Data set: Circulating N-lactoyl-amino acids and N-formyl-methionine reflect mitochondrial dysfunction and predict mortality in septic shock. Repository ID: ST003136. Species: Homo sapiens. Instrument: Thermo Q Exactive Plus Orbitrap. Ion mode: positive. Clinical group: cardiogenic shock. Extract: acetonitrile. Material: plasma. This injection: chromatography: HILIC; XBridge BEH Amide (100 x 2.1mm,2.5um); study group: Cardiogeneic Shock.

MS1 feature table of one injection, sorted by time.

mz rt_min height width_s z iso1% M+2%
867.482 6.25 5.8e5 6 - - -
914.903 6.25 5.5e5 21 - - -
604.432 6.25 4.8e5 16 - - -
814.500 6.25 4.6e5 5 - - -
684.925 6.25 4.4e5 23 - - -
973.446 6.25 4.2e5 6 - - -
104.999 6.25 3.9e5 21 - - -
810.916 6.25 3.8e5 21 - - -
482.906 6.25 3.0e5 21 - - -
616.413 6.25 2.5e5 16 - - -
378.921 6.25 2.4e5 23 - - -
518.015 6.25 2.4e5 6 - - -
71.657 6.25 1.7e5 20 - - -
668.893 6.27 1.0e6 21 - - -
438.916 6.27 9.4e5 21 - - -
533.909 6.27 7.4e5 20 - - -
520.919 6.27 6.5e5 21 - - -
602.922 6.27 6.2e5 22 - - -
646.912 6.27 5.7e5 21 - - -
400.903 6.27 3.7e5 18 - - -
938.863 6.27 3.2e5 14 - - -
803.878 6.27 2.4e5 17 - - -
870.938 6.27 2.2e5 9 - - -
790.889 6.27 1.4e5 12 - - -
356.913 6.29 7.1e5 5 - - -
422.884 6.29 7.0e5 6 - - -
318.900 6.29 5.7e5 3 - - -
104.998 6.29 5.1e5 13 - - -
340.882 6.29 3.7e5 5 - - -
296.918 6.29 2.9e5 9 - - -
544.881 6.29 2.1e5 13 - - -
266.923 6.29 1.5e5 5 - - -
464.995 6.31 1.0e6 5 1 24 -
486.977 6.31 9.5e5 5 1 20 -
441.034 6.31 6.5e5 5 1 23 -
503.008 6.31 5.8e5 3 1 25 -
568.979 6.31 3.1e5 3 - - -
592.941 6.31 2.2e5 3 - - -
570.959 6.31 2.0e5 5 - - -
548.978 6.31 1.8e5 5 - - -
546.998 6.31 1.8e5 3 - - -
78.956 6.31 1.7e5 13 - - -
526.970 6.31 1.7e5 5 - - -
212.936 6.31 1.2e5 3 - - -
200.176 6.31 1.1e5 5 - - -
198.085 6.33 9.5e5 7 - - -
443.013 6.33 7.8e5 5 1 26 14
695.073 6.33 7.6e5 5 1 60 40
717.054 6.33 6.6e5 5 1 45 40
739.036 6.33 4.7e5 5 1 49 32
124.087 6.33 4.5e5 5 - - -
244.079 6.33 3.5e5 5 - - -
375.005 6.33 2.6e5 5 - - -
264.119 6.33 2.1e5 5 - - -
779.029 6.33 1.9e5 4 1 47 -
152.032 6.33 1.6e5 6 - - -
173.128 6.33 1.4e5 7 - - -
396.987 6.33 1.3e5 7 - - -
370.999 6.33 1.1e5 7 - - -
928.983 6.33 7.5e4 5 - - -
98.060 6.33 7.2e4 22 - - -
202.069 6.33 6.0e4 5 - - -
782.027 6.33 5.3e4 5 - - -
229.154 6.33 4.6e4 19 - - -
176.103 6.34 5.1e5 8 - - -
155.043 6.34 4.2e5 5 - - -
171.090 6.34 3.3e5 13 - - -
165.051 6.34 2.9e5 8 - - -
353.023 6.34 2.7e5 6 - - -
126.103 6.34 2.6e5 13 - - -
96.068 6.34 2.3e5 13 - - -
95.060 6.34 2.3e5 13 - - -
159.113 6.34 1.7e5 8 - - -
262.081 6.34 1.7e5 4 - - -
109.076 6.34 1.7e5 13 - - -
260.074 6.34 1.4e5 5 - - -
285.069 6.34 1.3e5 4 - - -
203.103 6.34 1.3e5 5 - - -
227.064 6.34 1.1e5 5 - - -
78.765 6.34 1.0e5 5 - - -
379.150 6.34 9.9e4 10 - - -
97.076 6.34 9.2e4 22 - - -
824.019 6.34 8.8e4 5 - - -
263.087 6.34 8.5e4 6 - - -
271.090 6.34 7.5e4 5 - - -
156.082 6.34 7.5e4 11 - - -
367.991 6.34 7.4e4 7 - - -
289.071 6.34 7.1e4 7 - - -
261.076 6.34 7.0e4 6 - - -
263.056 6.34 7.0e4 7 - - -
259.061 6.34 5.9e4 5 - - -
144.066 6.34 5.7e4 21 - - -
333.148 6.34 5.2e4 8 - - -
376.142 6.36 5.9e5 10 - - -
187.071 6.36 3.9e5 6 - - -
217.155 6.36 1.9e5 8 - - -
185.032 6.36 1.1e5 12 - - -
249.119 6.36 9.3e4 6 - - -
227.139 6.36 8.3e4 7 - - -
214.059 6.36 7.9e4 7 - - -
